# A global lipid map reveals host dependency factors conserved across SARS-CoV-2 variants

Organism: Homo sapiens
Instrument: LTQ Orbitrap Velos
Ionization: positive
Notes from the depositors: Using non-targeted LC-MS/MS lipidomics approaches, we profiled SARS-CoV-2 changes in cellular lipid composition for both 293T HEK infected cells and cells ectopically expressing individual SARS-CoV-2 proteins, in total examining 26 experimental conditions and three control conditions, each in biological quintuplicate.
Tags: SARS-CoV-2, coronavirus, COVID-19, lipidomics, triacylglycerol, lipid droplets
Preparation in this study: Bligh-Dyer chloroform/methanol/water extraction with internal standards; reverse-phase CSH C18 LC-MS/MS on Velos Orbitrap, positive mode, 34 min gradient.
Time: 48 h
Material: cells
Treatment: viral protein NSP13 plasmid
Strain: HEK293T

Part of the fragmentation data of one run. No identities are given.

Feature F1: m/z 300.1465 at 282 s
- dominant: 239.300 282.185 283.236
- major: 173.089 238.215
- minor: 124.090 171.208 183.952 206.128 226.168 235.199 242.265 254.289
- trace: 183.112 229.206 241.240

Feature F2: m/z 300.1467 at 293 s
- dominant: 300.146
- trace: 91.921 99.092 108.980 132.944 157.015 242.104 268.265 282.246

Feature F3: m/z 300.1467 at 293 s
- dominant: 268.276 282.155
- major: 238.275 240.153 283.306
- minor: 90.070 117.133 123.081 163.140 215.138 239.302 256.305 259.131 264.231
- trace: 93.086 109.033 138.039 141.088 244.064 265.268

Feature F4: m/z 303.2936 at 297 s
- dominant: 242.240
- major: 240.234 241.237 303.293
- minor: 220.972

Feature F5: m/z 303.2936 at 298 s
- dominant: 242.206
- major: 240.204 241.217

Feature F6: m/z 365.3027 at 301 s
- dominant: 347.367
- major: 117.081 122.132 149.109 227.288 231.239 241.151 283.083 303.243 305.228 306.276 348.336 349.270
- minor: 150.016 151.145 154.985 197.128 203.184 245.253 267.290 277.266 278.303 289.979 297.019 299.265 308.273 321.182 333.332

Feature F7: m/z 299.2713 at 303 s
- dominant: 99.056
- major: 254.237 256.219
- minor: 74.095 85.948 100.125 117.154 268.303 281.248 282.355
- trace: 214.200 225.173 253.186

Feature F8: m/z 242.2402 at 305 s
- dominant: 242.240
- trace: 202.199 224.168

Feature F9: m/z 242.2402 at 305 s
- dominant: 224.219 225.258
- major: 83.102 125.017 179.217 184.159 196.080 207.153
- minor: 96.047 156.173 200.148 210.132 213.998 219.037

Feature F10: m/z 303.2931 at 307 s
- dominant: 242.240
- major: 240.234 241.237 303.292
- trace: 220.972

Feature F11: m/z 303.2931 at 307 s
- dominant: 242.250
- major: 240.256 241.281

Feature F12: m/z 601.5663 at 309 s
- dominant: 301.288 541.052 584.573
- major: 221.074 240.275 264.033 284.753 339.697 358.856 375.351 400.989 465.219 485.019 491.575 501.072 519.138 525.354 528.590 542.214 543.194 545.444 565.485 583.680 585.901
- minor: 324.269 516.349 532.927 550.595
